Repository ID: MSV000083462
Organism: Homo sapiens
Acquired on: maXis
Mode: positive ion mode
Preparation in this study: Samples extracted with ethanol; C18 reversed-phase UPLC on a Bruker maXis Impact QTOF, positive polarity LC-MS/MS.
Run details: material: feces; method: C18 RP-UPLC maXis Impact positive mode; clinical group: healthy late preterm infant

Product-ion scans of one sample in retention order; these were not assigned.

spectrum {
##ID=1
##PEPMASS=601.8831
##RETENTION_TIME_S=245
(87.048, 10), (89.064, 58), (124.087, 11), (133.091, 100), (134.095, 8)
(144.083, 31), (146.099, 7), (155.106, 9), (166.097, 37), (177.118, 49)
(183.098, 5), (188.112, 13), (210.125, 5), (221.147, 14), (253.143, 10)
(254.149, 6), (265.173, 5), (342.194, 10)
}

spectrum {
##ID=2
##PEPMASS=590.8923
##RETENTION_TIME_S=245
(73.033, 6), (87.048, 8), (89.064, 67), (102.072, 16), (124.086, 18)
(133.091, 100), (144.082, 19), (146.099, 12), (155.105, 14), (166.097, 6)
(177.119, 54), (178.123, 7), (183.099, 6), (221.147, 7), (307.183, 6)
(309.100, 8), (337.118, 10), (589.337, 18)
}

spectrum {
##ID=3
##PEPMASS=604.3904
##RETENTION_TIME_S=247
(73.032, 11), (80.059, 12), (87.048, 16), (89.064, 64), (102.072, 27)
(124.086, 41), (131.076, 6), (133.091, 100), (134.095, 10), (144.083, 6)
(146.102, 9), (155.105, 13), (177.119, 35), (221.146, 9), (291.167, 7)
(337.117, 7), (365.153, 6), (601.354, 13)
}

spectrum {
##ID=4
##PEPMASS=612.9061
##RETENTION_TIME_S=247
(80.057, 8), (87.049, 9), (89.064, 53), (102.071, 12), (111.079, 6)
(124.085, 6), (133.092, 100), (144.084, 19), (146.100, 6), (155.106, 10)
(166.096, 9), (177.120, 50), (178.122, 5), (199.136, 6), (221.145, 14)
(283.183, 7), (287.163, 5), (611.349, 21)
}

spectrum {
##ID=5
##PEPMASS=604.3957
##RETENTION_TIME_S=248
(73.031, 16), (80.058, 15), (87.048, 25), (89.065, 100), (102.072, 33)
(117.098, 9), (124.088, 35), (133.092, 100), (134.094, 13), (146.100, 16)
(155.108, 13), (175.107, 9), (177.121, 42), (221.146, 11), (289.154, 12)
(299.155, 9), (337.119, 27), (365.156, 13)
}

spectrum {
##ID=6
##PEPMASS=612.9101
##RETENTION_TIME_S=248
(89.065, 64), (102.074, 13), (131.076, 12), (133.092, 100), (144.085, 10)
(155.107, 12), (157.107, 18), (166.096, 9), (175.118, 13), (177.120, 47)
(221.147, 16), (281.166, 11), (283.183, 8), (299.160, 8), (305.171, 12)
(337.122, 11), (342.199, 8), (611.371, 28)
}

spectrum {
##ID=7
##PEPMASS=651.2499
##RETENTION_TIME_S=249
(133.091, 1), (335.169, 1), (335.197, 2), (337.121, 100), (338.124, 22)
(339.125, 2), (648.393, 89), (648.777, 1), (648.897, 57), (649.297, 2)
(649.397, 25)
}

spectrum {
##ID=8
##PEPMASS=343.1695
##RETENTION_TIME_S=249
(93.074, 5), (95.092, 4), (105.039, 81), (105.075, 5), (106.042, 8)
(107.055, 4), (125.103, 4), (133.071, 4), (137.105, 5), (145.071, 7)
(149.066, 7), (149.104, 4), (163.083, 100), (164.085, 9), (221.126, 24)
(222.134, 5), (239.138, 4), (255.126, 5)
}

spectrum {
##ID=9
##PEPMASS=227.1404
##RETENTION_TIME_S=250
(79.061, 23), (81.075, 15), (91.060, 24), (93.075, 38), (95.055, 15)
(95.091, 43), (105.040, 100), (105.076, 23), (106.044, 15), (107.054, 16)
(107.091, 41), (117.077, 18), (119.092, 17), (135.088, 16), (135.125, 43)
(145.110, 31), (149.067, 66), (163.121, 29)
}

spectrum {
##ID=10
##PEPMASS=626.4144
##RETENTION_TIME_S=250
(73.033, 5), (80.061, 5), (87.051, 3), (89.065, 22), (102.074, 8)
(124.087, 7), (133.093, 25), (151.047, 23), (155.108, 6), (177.122, 12)
(313.109, 4), (479.018, 3), (541.041, 10), (559.044, 5), (622.061, 5)
(623.067, 100), (623.362, 4), (624.068, 27)
}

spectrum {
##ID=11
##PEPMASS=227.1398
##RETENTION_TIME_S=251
(77.044, 13), (79.058, 11), (91.060, 26), (93.076, 15), (95.057, 13)
(95.091, 18), (105.040, 100), (105.076, 8), (106.042, 15), (107.056, 12)
(107.092, 12), (119.056, 34), (133.110, 9), (135.124, 16), (149.068, 68)
(150.071, 16), (156.090, 9), (163.120, 8)
}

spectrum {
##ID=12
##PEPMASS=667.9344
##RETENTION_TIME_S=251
(80.061, 7), (87.050, 9), (89.066, 66), (102.074, 7), (117.098, 5)
(124.087, 16), (133.093, 100), (144.085, 29), (146.103, 6), (155.109, 14)
(166.100, 14), (177.122, 49), (178.126, 9), (188.114, 11), (221.150, 17)
(351.199, 7), (351.226, 8), (666.389, 5)
}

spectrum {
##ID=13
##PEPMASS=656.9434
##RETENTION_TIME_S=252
(89.066, 10), (102.073, 4), (107.058, 4), (133.071, 5), (133.093, 22)
(149.069, 5), (177.121, 9), (181.060, 100), (182.063, 11), (199.070, 5)
(221.150, 4), (337.119, 8), (338.124, 6), (339.134, 5), (343.124, 13)
(557.248, 5), (655.387, 7), (655.424, 7)
}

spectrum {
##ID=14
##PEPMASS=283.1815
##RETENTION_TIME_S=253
(95.056, 5), (99.048, 2), (105.039, 8), (107.055, 100), (108.058, 7)
(121.070, 3), (125.065, 2), (133.070, 11), (147.053, 9), (147.088, 12)
(179.011, 4), (189.135, 5), (197.021, 5), (215.031, 8), (247.098, 3)
(281.104, 2), (281.188, 4), (281.236, 3)
}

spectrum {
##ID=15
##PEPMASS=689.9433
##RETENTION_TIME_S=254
(87.049, 10), (89.064, 49), (102.072, 18), (117.097, 7), (124.086, 27)
(133.092, 100), (134.098, 7), (144.082, 12), (146.099, 11), (155.106, 16)
(166.098, 10), (168.115, 6), (177.122, 49), (188.111, 8), (221.147, 12)
(349.174, 6), (375.197, 9), (379.190, 7)
}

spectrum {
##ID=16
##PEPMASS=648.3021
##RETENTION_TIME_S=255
(89.064, 3), (133.091, 4), (149.065, 4), (156.081, 3), (184.083, 6)
(227.121, 3), (309.097, 6), (335.196, 9), (337.117, 100), (338.121, 15)
(342.194, 3), (365.147, 3), (376.182, 2), (394.191, 12), (395.196, 4)
(422.187, 3), (620.305, 3), (648.302, 29)
}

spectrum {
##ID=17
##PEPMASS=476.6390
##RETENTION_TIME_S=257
(73.032, 23), (80.057, 13), (86.097, 6), (87.047, 11), (89.063, 48)
(102.070, 10), (124.084, 9), (133.090, 40), (177.116, 12), (179.075, 6)
(227.136, 11), (233.085, 45), (265.147, 16), (267.166, 14), (299.148, 100)
(300.151, 16), (301.150, 6), (390.212, 7)
}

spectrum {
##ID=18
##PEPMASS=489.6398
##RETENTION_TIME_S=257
(73.033, 22), (80.059, 15), (87.048, 16), (89.063, 83), (90.065, 9)
(102.072, 38), (115.076, 6), (124.085, 24), (133.091, 100), (137.067, 9)
(144.083, 8), (155.104, 12), (166.094, 11), (174.083, 10), (177.117, 39)
(221.144, 15), (233.081, 6), (487.300, 9)
}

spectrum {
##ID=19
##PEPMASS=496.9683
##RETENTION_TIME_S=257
(73.032, 18), (80.059, 17), (87.047, 12), (89.063, 74), (102.072, 29)
(124.085, 27), (133.091, 100), (134.094, 8), (144.082, 20), (146.098, 12)
(166.095, 11), (177.118, 52), (178.123, 8), (267.061, 8), (285.071, 11)
(303.042, 8), (393.220, 8), (495.306, 8)
}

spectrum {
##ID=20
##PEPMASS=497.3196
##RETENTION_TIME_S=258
(73.031, 16), (80.057, 16), (87.047, 18), (89.062, 100), (90.065, 9)
(102.069, 32), (124.084, 18), (133.088, 71), (144.081, 11), (146.098, 12)
(162.117, 10), (177.115, 37), (215.029, 13), (215.130, 9), (221.144, 15)
(285.072, 21), (495.264, 11), (495.306, 14)
}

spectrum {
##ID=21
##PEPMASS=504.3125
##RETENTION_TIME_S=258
(73.032, 20), (80.057, 17), (87.047, 11), (89.062, 68), (102.070, 22)
(124.084, 22), (133.089, 100), (134.092, 10), (144.080, 12), (146.096, 8)
(155.101, 7), (166.093, 6), (177.116, 33), (188.108, 6), (221.143, 14)
(233.082, 9), (293.179, 6), (297.173, 12)
}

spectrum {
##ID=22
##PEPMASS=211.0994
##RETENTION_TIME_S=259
(77.041, 7), (95.051, 10), (105.035, 100), (106.039, 6), (149.061, 42)
(150.065, 4), (165.071, 2)
}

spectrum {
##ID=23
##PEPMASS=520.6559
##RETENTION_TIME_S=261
(73.030, 25), (80.057, 22), (87.045, 17), (89.061, 100), (102.068, 49)
(111.075, 9), (124.082, 34), (133.087, 95), (134.090, 13), (144.078, 9)
(146.094, 12), (149.060, 6), (155.101, 8), (177.115, 33), (277.105, 7)
(279.078, 7), (285.099, 5), (337.102, 6)
}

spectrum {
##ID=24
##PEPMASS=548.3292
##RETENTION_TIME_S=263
(73.030, 4), (80.055, 5), (87.046, 4), (89.060, 18), (102.068, 6)
(111.074, 2), (124.081, 7), (133.086, 23), (134.090, 2), (146.095, 3)
(155.100, 3), (177.112, 10), (221.136, 2), (233.079, 16), (335.182, 5)
(337.106, 100), (338.107, 22), (339.113, 3)
}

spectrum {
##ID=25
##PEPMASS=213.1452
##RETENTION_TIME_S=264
(77.039, 7), (79.059, 1), (95.049, 11), (105.001, 1), (105.034, 100)
(105.071, 1), (106.037, 11), (107.085, 2), (133.100, 2), (135.115, 2)
(149.020, 1), (149.059, 53), (150.062, 8)
}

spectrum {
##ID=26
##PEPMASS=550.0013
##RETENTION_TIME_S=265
(73.029, 1), (80.055, 2), (87.045, 2), (89.059, 5), (102.068, 4)
(124.079, 3), (133.085, 8), (146.095, 1), (155.096, 1), (177.111, 3)
(181.048, 1), (233.077, 15), (234.081, 2), (337.103, 100), (338.108, 23)
(339.109, 3)
}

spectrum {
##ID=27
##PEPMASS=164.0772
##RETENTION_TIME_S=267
(77.039, 19), (78.042, 1), (95.048, 28), (96.052, 1), (105.034, 100)
(106.038, 6)
}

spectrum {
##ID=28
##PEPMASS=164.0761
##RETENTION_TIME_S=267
(77.038, 20), (78.042, 1), (95.048, 31), (96.052, 2), (105.033, 100)
(106.039, 6)
}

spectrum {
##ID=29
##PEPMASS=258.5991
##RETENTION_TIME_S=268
(77.038, 2), (95.049, 3), (105.032, 100), (106.035, 9), (133.014, 2)
(151.026, 3), (160.988, 4), (163.073, 33), (164.075, 4), (165.084, 1)
(178.999, 11), (180.001, 2), (191.055, 2), (197.009, 25), (198.012, 2)
(215.019, 30), (216.026, 2), (233.030, 2)
}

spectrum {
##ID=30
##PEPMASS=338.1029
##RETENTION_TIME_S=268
(105.032, 37), (107.050, 18), (127.112, 18), (131.084, 25), (149.058, 29)
(163.071, 26), (181.037, 19), (191.013, 18), (209.024, 36), (215.017, 55)
(219.057, 29), (253.012, 20), (336.182, 74), (338.103, 100)
}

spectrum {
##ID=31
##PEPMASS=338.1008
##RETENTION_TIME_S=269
(93.067, 29), (105.032, 98), (105.068, 38), (107.081, 29), (130.058, 26)
(135.077, 35), (150.980, 33), (163.028, 28), (167.065, 46), (181.035, 29)
(197.008, 29), (215.018, 62), (219.051, 29), (263.038, 26), (333.083, 37)
(336.179, 53), (338.098, 100)
}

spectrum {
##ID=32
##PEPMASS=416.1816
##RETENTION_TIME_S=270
(89.058, 2), (99.042, 5), (100.047, 1), (101.021, 1), (105.032, 13)
(106.035, 1), (135.076, 1), (145.046, 5), (149.057, 100), (150.059, 11)
(151.064, 1), (193.082, 3), (215.018, 1), (233.065, 1), (233.099, 5)
(234.101, 1), (337.119, 1), (414.327, 3)
}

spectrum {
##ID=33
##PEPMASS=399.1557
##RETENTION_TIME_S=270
(89.058, 2), (91.051, 1), (99.042, 6), (101.019, 2), (105.032, 21)
(106.037, 1), (113.058, 2), (121.099, 1), (145.047, 6), (149.056, 100)
(149.093, 1), (150.061, 11), (193.083, 3), (197.007, 2), (215.015, 3)
(224.033, 1), (233.098, 4), (397.205, 1)
}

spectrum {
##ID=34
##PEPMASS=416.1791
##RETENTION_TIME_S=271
(89.058, 3), (99.042, 5), (105.031, 19), (106.031, 3), (133.097, 3)
(145.046, 6), (149.056, 100), (149.091, 3), (150.060, 9), (163.070, 3)
(193.081, 4), (197.003, 5), (215.016, 7), (233.097, 5), (258.095, 3)
(296.091, 17), (313.087, 5), (414.326, 26)
}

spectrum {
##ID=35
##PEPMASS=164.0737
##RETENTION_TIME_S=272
(77.037, 20), (78.041, 1), (95.047, 30), (96.050, 2), (105.032, 100)
(106.035, 7)
}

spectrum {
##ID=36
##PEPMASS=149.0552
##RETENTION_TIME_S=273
(77.036, 26), (95.047, 32), (105.032, 100), (106.033, 5), (149.055, 13)
}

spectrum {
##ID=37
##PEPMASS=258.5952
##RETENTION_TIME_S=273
(77.037, 2), (95.046, 5), (105.030, 100), (106.034, 8), (130.998, 2)
(133.013, 2), (160.986, 8), (163.070, 36), (164.074, 5), (178.996, 20)
(193.010, 2), (197.006, 34), (198.010, 3), (211.021, 3), (215.016, 55)
(216.019, 5), (229.030, 3), (233.026, 4)
}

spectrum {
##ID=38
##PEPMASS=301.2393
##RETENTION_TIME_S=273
(81.068, 2), (84.079, 100), (85.082, 4), (95.083, 5), (105.031, 37)
(106.033, 4), (129.097, 3), (130.082, 54), (131.085, 4), (147.109, 19)
(155.138, 3), (163.070, 31), (164.073, 3), (203.020, 2), (215.017, 2)
(238.210, 5), (243.055, 2), (301.242, 4)
}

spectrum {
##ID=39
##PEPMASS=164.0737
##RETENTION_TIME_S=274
(77.037, 22), (78.040, 1), (95.047, 31), (96.050, 2), (105.032, 100)
(106.035, 8)
}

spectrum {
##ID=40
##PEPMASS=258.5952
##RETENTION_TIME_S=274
(77.038, 2), (95.047, 5), (105.031, 100), (106.034, 9), (133.014, 2)
(160.986, 8), (163.071, 36), (164.074, 5), (178.996, 17), (193.011, 2)
(197.006, 30), (198.010, 3), (209.063, 2), (211.021, 3), (215.016, 48)
(216.019, 5), (229.031, 2), (233.026, 2)
}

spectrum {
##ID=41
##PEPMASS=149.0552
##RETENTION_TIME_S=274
(77.037, 19), (78.041, 5), (95.048, 48), (105.032, 100), (106.038, 6)
(149.055, 21)
}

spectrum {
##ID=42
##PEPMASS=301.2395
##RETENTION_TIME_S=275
(84.079, 100), (95.082, 5), (105.031, 98), (106.035, 11), (130.082, 70)
(131.084, 7), (137.053, 7), (147.107, 13), (163.070, 74), (164.075, 10)
(178.996, 5), (197.007, 10), (203.022, 9), (215.019, 11), (238.209, 9)
(239.111, 7), (243.054, 17), (299.129, 8)
}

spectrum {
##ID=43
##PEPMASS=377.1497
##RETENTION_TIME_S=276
(105.030, 27), (160.986, 9), (166.053, 5), (178.996, 21), (191.053, 13)
(197.006, 41), (197.077, 15), (206.082, 7), (209.062, 16), (215.016, 68)
(216.020, 5), (233.025, 5), (255.046, 6), (258.093, 100), (277.066, 5)
(295.076, 32), (296.080, 5), (313.085, 30)
}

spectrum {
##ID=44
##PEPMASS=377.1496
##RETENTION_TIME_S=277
(105.030, 22), (145.065, 8), (160.986, 8), (178.996, 21), (191.053, 9)
(197.005, 40), (197.076, 20), (206.081, 13), (209.061, 11), (215.015, 65)
(216.019, 5), (255.044, 5), (258.093, 100), (259.095, 5), (277.066, 9)
(295.075, 50), (296.078, 6), (313.085, 28)
}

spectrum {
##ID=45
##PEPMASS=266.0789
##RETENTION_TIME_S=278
(105.030, 38), (130.974, 7), (132.970, 8), (148.984, 11), (150.979, 100)
(151.981, 9), (168.989, 49), (186.997, 6), (191.007, 9), (194.971, 10)
(200.975, 6), (205.007, 6), (207.027, 11), (209.019, 24), (212.977, 24)
(230.987, 14), (235.000, 8), (253.007, 39)
}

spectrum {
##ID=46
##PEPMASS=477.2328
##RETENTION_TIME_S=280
(105.030, 19), (106.033, 1), (117.087, 8), (123.040, 1), (163.070, 100)
(164.073, 12), (239.120, 34), (240.123, 5)
}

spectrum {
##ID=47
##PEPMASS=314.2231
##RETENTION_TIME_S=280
(79.052, 2), (81.068, 2), (85.026, 46), (86.031, 2), (105.031, 38)
(106.033, 4), (107.083, 2), (119.081, 1), (133.097, 2), (135.112, 4)
(144.097, 7), (147.112, 1), (149.055, 100), (150.059, 10), (151.106, 2)
(153.123, 2), (255.152, 4), (314.224, 9)
}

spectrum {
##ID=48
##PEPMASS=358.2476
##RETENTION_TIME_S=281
(81.069, 28), (85.027, 21), (93.068, 7), (95.083, 55), (96.089, 8)
(105.031, 71), (107.085, 7), (119.082, 6), (125.093, 6), (137.128, 67)
(138.133, 7), (144.097, 13), (149.054, 7), (153.127, 9), (155.138, 52)
(163.071, 100), (299.180, 6), (358.246, 79)
}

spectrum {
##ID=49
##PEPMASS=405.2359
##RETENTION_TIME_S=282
(79.052, 8), (83.084, 12), (97.098, 50), (107.082, 30), (125.093, 100)
(135.076, 10), (143.102, 16), (149.055, 10), (149.092, 8), (153.087, 15)
(171.097, 40), (189.106, 69), (217.136, 62), (227.122, 54), (245.131, 67)
(246.132, 9), (369.217, 19), (387.225, 53)
}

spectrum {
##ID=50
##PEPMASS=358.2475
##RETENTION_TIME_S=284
(81.068, 53), (85.027, 15), (95.083, 99), (96.086, 12), (105.030, 71)
(105.067, 5), (106.034, 5), (121.025, 6), (137.100, 6), (137.128, 76)
(138.131, 7), (144.096, 22), (149.053, 7), (155.138, 61), (156.144, 6)
(163.071, 100), (299.176, 6), (358.248, 95)
}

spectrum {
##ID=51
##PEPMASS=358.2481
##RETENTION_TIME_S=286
(81.069, 23), (85.027, 11), (95.083, 61), (105.030, 66), (107.083, 6)
(121.025, 6), (133.097, 10), (137.128, 45), (139.071, 6), (144.094, 8)
(146.065, 5), (149.055, 8), (155.139, 34), (163.070, 100), (215.078, 5)
(247.082, 5), (356.282, 5), (358.248, 54)
}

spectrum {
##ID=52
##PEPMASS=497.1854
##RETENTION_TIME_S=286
(95.046, 1), (117.068, 3), (131.082, 1), (133.096, 1), (157.097, 2)
(175.105, 4), (257.107, 2), (259.086, 11), (260.090, 2), (261.102, 100)
(262.105, 11), (317.128, 3), (377.145, 7), (378.148, 2), (437.164, 10)
(438.167, 3), (497.185, 11)
}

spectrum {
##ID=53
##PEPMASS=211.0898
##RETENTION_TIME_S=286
(77.037, 8), (79.053, 1), (81.068, 1), (91.051, 1), (95.046, 12)
(99.044, 1), (105.031, 100), (106.035, 6), (107.082, 1), (149.055, 59)
(150.059, 4), (167.057, 1), (169.071, 4), (193.070, 2)
}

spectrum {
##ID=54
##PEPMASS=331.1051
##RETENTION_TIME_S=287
(93.068, 1), (97.063, 1), (105.031, 27), (106.034, 3), (119.083, 2)
(135.076, 1), (135.113, 1), (145.097, 1), (149.055, 100), (150.059, 8)
(215.016, 2), (299.131, 2), (331.105, 30)
}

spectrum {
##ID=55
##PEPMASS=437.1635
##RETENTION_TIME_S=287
(131.081, 1), (133.097, 2), (175.107, 8), (235.126, 15), (236.129, 3)
(243.075, 1), (317.126, 4), (347.100, 1), (377.145, 11), (378.149, 3)
(435.149, 100), (435.222, 1), (435.259, 2), (437.160, 8)
}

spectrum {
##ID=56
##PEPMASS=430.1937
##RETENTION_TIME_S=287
(89.057, 4), (105.031, 15), (113.057, 4), (115.035, 3), (131.082, 5)
(133.097, 8), (142.073, 3), (147.077, 4), (149.055, 100), (150.058, 8)
(157.096, 4), (159.060, 4), (175.106, 28), (193.079, 8), (193.116, 4)
(235.126, 54), (236.129, 6), (247.111, 3)
}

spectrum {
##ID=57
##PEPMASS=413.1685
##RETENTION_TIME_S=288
(89.058, 3), (95.048, 3), (105.031, 20), (105.068, 3), (113.056, 6)
(115.036, 4), (117.067, 5), (121.062, 3), (131.081, 5), (133.098, 5)
(149.056, 100), (150.059, 11), (159.062, 4), (175.107, 11), (193.082, 4)
(235.125, 5), (259.124, 4), (296.089, 2)
}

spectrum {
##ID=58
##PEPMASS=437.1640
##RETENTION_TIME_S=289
(125.093, 4), (131.081, 3), (133.097, 3), (171.097, 3), (175.107, 12)
(189.106, 3), (227.122, 4), (228.125, 5), (235.124, 23), (236.127, 4)
(245.132, 4), (246.133, 6), (317.125, 5), (377.145, 17), (435.149, 100)
(435.225, 3), (435.254, 4), (437.160, 11)
}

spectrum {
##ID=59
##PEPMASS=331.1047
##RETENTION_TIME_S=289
(81.070, 2), (95.045, 2), (97.063, 1), (105.030, 31), (106.034, 3)
(107.083, 1), (109.099, 1), (121.098, 2), (123.078, 2), (125.093, 1)
(149.055, 100), (149.091, 1), (150.058, 9), (159.113, 1), (177.083, 1)
(209.053, 2), (215.017, 3), (331.104, 14)
}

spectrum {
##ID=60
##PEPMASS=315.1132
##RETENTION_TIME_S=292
(105.031, 32), (106.034, 2), (149.055, 100), (150.058, 6), (152.056, 1)
(153.066, 4), (158.150, 2), (181.060, 2), (209.054, 20), (210.057, 3)
(253.077, 6), (254.081, 1)
}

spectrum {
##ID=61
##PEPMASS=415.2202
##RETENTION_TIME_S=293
(83.084, 17), (97.098, 45), (105.031, 10), (107.082, 15), (125.093, 100)
(126.095, 8), (133.098, 17), (135.077, 11), (149.055, 12), (153.087, 9)
(171.095, 23), (175.107, 15), (189.105, 34), (227.120, 52), (228.125, 8)
(235.124, 14), (261.103, 18), (415.218, 26)
}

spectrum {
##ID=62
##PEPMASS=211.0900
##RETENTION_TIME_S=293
(77.037, 6), (95.047, 13), (105.031, 100), (106.034, 5), (107.046, 2)
(149.055, 50), (150.060, 2), (152.058, 6), (153.063, 5), (169.062, 1)
}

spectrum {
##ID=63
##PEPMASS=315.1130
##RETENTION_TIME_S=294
(105.031, 35), (106.035, 2), (149.055, 100), (150.058, 8), (152.057, 1)
(153.066, 4), (181.060, 3), (209.053, 18), (210.057, 2), (253.077, 6)
}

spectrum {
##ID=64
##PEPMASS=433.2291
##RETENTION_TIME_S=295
(83.084, 7), (97.098, 27), (107.082, 10), (125.092, 58), (133.099, 5)
(135.078, 6), (153.087, 11), (171.096, 32), (175.107, 10), (189.106, 45)
(190.109, 5), (227.121, 100), (228.124, 11), (235.123, 7), (245.130, 54)
(246.133, 8), (397.210, 16), (415.223, 14)
}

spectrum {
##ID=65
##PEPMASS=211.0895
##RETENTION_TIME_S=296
(77.038, 7), (95.046, 11), (105.031, 100), (106.035, 5), (119.081, 1)
(131.086, 1), (149.055, 51), (150.058, 3), (152.056, 1)
}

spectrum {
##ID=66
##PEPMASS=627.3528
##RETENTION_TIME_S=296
(109.099, 9), (141.014, 15), (253.188, 14), (269.183, 9), (337.094, 9)
(363.292, 11), (379.288, 36), (380.289, 10), (381.304, 74), (382.308, 20)
(397.297, 100), (398.302, 34), (399.313, 48), (400.318, 15), (415.308, 27)
(417.322, 22), (575.337, 10), (624.012, 18)
}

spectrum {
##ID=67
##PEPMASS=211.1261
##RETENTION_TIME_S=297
(77.037, 5), (81.033, 1), (81.066, 2), (91.050, 2), (95.046, 10)
(95.083, 2), (105.031, 100), (106.033, 7), (107.045, 1), (129.063, 2)
(139.012, 1), (149.055, 46), (150.060, 5)
}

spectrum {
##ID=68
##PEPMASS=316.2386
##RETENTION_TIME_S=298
(81.069, 2), (85.026, 100), (85.099, 2), (86.030, 3), (95.045, 2)
(95.085, 2), (105.031, 37), (106.034, 3), (137.128, 1), (144.097, 15)
(145.101, 1), (149.055, 86), (150.058, 9), (155.138, 8), (173.147, 1)
(257.167, 18), (258.171, 2), (316.238, 38)
}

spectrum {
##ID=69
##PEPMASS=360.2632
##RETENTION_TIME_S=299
(85.026, 64), (95.084, 5), (105.031, 81), (106.034, 4), (107.083, 5)
(109.098, 5), (133.094, 4), (135.039, 7), (139.107, 4), (144.097, 19)
(145.045, 14), (149.054, 9), (163.070, 100), (163.143, 6), (164.074, 13)
(179.064, 7), (283.179, 10), (360.263, 71)
}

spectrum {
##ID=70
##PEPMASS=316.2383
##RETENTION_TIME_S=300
(81.069, 1), (84.078, 1), (85.026, 100), (86.030, 4), (95.083, 2)
(105.030, 14), (106.033, 1), (129.075, 1), (144.097, 14), (145.101, 1)
(149.055, 35), (150.059, 4), (155.138, 6), (173.147, 2), (257.166, 12)
(258.168, 1), (316.238, 23)
}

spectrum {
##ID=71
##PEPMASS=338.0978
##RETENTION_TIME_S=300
(93.069, 9), (99.040, 24), (105.030, 32), (105.068, 8), (113.057, 8)
(121.098, 7), (149.055, 100), (149.090, 9), (150.061, 7), (153.086, 8)
(157.080, 19), (215.017, 12), (285.049, 7), (338.095, 49)
}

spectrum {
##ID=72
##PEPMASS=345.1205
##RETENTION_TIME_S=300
(95.047, 7), (97.097, 7), (105.030, 100), (106.033, 7), (107.080, 7)
(109.097, 6), (125.092, 6), (135.040, 39), (136.042, 6), (149.055, 49)
(155.102, 6), (163.070, 80), (164.075, 10), (179.064, 51), (193.117, 7)
(211.127, 10), (293.201, 6), (345.120, 37)
}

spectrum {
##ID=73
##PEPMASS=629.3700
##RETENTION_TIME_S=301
(141.013, 12), (253.187, 6), (255.204, 5), (337.095, 4), (345.136, 10)
(363.290, 9), (381.303, 100), (382.306, 25), (397.296, 5), (399.314, 26)
(400.314, 9), (407.042, 3), (417.324, 7), (557.335, 10), (575.337, 6)
(576.346, 4), (627.235, 4), (627.341, 4)
}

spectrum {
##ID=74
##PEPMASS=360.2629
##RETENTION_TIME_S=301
(85.026, 36), (95.049, 4), (105.031, 76), (106.033, 6), (123.078, 4)
(135.039, 8), (144.100, 6), (145.044, 7), (149.056, 20), (153.085, 4)
(163.070, 100), (164.071, 6), (179.065, 18), (197.006, 4), (197.189, 4)
(215.014, 6), (283.184, 7), (360.263, 40)
}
